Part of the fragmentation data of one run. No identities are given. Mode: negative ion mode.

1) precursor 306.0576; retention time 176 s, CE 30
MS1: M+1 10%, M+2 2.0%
61.9873[100]

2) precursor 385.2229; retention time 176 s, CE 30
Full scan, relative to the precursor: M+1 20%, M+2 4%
55.0178[3]
57.0335[11]
59.0127[7]
71.0128[10]
72.9921[2]
73.0284[2]
75.0077[100]
83.0128[4]
85.0285[81]
87.0077[3]
95.0128[10]
99.0077[5]
113.0234[47]
115.0027[3]
129.0183[6]
157.0134[5]
325.2019[6]
367.2123[5]
385.2234[92]

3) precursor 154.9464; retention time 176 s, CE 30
58.9834[2]
59.0127[100]
154.9465[24]

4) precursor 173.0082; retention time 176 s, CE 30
154.9464[100]

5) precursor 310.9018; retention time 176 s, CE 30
274.8806[100]
292.8912[56]

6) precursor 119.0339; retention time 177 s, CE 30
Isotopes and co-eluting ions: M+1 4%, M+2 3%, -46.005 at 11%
50.2289[11]
55.2129[13]
61.9872[18]
70.2829[12]
71.3326[9]
72.4815[11]
79.9562[100]

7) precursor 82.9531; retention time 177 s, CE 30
66.9581[4]
82.9531[100]

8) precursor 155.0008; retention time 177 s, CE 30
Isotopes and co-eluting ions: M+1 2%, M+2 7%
59.0127[100]

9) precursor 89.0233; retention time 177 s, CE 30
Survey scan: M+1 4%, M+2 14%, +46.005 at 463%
62.0026[1]
63.9134[1]
71.0127[2]
87.0077[2]
89.0233[100]

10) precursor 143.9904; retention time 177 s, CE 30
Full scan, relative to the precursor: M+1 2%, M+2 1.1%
61.9872[100]
79.0735[5]
98.9977[6]
113.0573[5]

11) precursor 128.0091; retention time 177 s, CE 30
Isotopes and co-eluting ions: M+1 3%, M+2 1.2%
50.8977[2]
60.9616[2]
85.0033[9]
128.0091[100]

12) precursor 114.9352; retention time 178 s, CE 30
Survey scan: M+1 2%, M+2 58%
71.0490[2]
97.9303[1]
114.9352[100]

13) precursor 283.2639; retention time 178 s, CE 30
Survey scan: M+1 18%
283.1106[2]
283.2640[100]

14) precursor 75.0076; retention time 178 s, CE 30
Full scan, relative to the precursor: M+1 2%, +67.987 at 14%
52.3692[2]
54.0104[1]
58.6490[2]
70.3106[2]
71.3862[2]
72.9920[5]
75.0077[100]

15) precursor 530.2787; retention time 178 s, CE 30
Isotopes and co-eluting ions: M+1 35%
59.0722[5]
67.9957[5]
70.9679[5]
92.0967[5]
117.9024[5]
249.0398[6]
310.0568[5]
332.0923[5]
349.9924[5]
357.2245[6]
376.2414[5]
413.8242[6]
530.2800[100]

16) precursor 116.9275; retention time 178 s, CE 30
59.0127[3]
71.0491[6]
73.0283[1]
99.9247[11]
116.9276[100]

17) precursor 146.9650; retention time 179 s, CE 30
57.9745[6]
60.0300[2]
61.9873[100]
85.8880[3]
146.9651[3]

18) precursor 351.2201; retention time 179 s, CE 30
61.9873[5]
96.9591[7]
226.9966[2]
255.2328[100]
269.2122[5]
269.2489[6]
274.8805[10]
292.8915[8]
308.8539[2]
314.8720[2]
332.8448[12]
351.2171[71]

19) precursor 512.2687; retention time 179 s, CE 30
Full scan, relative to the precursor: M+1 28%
512.2685[100]

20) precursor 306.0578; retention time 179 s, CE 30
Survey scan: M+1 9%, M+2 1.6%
61.9872[100]

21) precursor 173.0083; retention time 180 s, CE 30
154.9466[100]

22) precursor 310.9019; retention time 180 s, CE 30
274.8807[100]
292.8913[56]

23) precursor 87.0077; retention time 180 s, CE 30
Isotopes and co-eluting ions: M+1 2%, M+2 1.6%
50.9722[2]
54.0290[2]
59.0126[5]
60.0735[3]
65.0493[2]
80.8907[3]
87.0078[100]

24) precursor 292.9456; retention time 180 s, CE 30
232.9243[19]
274.8807[100]

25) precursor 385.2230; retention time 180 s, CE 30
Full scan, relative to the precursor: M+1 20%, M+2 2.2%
55.0178[3]
57.0334[10]
59.0127[6]
71.0127[10]
72.9920[3]
75.0077[100]
83.0128[5]
85.0284[84]
87.0077[3]
95.0128[11]
99.0077[5]
111.0190[3]
113.0234[48]
115.0027[2]
117.0183[2]
129.0183[6]
157.0134[6]
282.0047[3]
325.2019[7]
367.2121[6]
385.2231[94]

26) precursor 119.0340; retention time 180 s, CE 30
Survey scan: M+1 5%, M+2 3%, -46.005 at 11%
59.0128[32]
61.9872[27]
79.9563[100]
91.0292[30]
111.0346[29]

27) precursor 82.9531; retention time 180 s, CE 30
66.9581[4]
82.9531[100]

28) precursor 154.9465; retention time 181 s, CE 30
59.0127[100]
154.9466[25]

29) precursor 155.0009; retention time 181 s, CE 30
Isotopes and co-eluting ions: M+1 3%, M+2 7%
58.9834[2]
59.0127[100]

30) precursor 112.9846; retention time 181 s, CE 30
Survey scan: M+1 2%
68.9946[100]
112.9845[7]

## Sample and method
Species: Mus musculus
MS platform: Thermo Q Exactive HF-X Orbitrap
Method: HILIC negative mode
Material: Liver
Genotype: wild type
Treatment: fed (control)
Extract: acetonitrile/methanol/water 4/4/2
This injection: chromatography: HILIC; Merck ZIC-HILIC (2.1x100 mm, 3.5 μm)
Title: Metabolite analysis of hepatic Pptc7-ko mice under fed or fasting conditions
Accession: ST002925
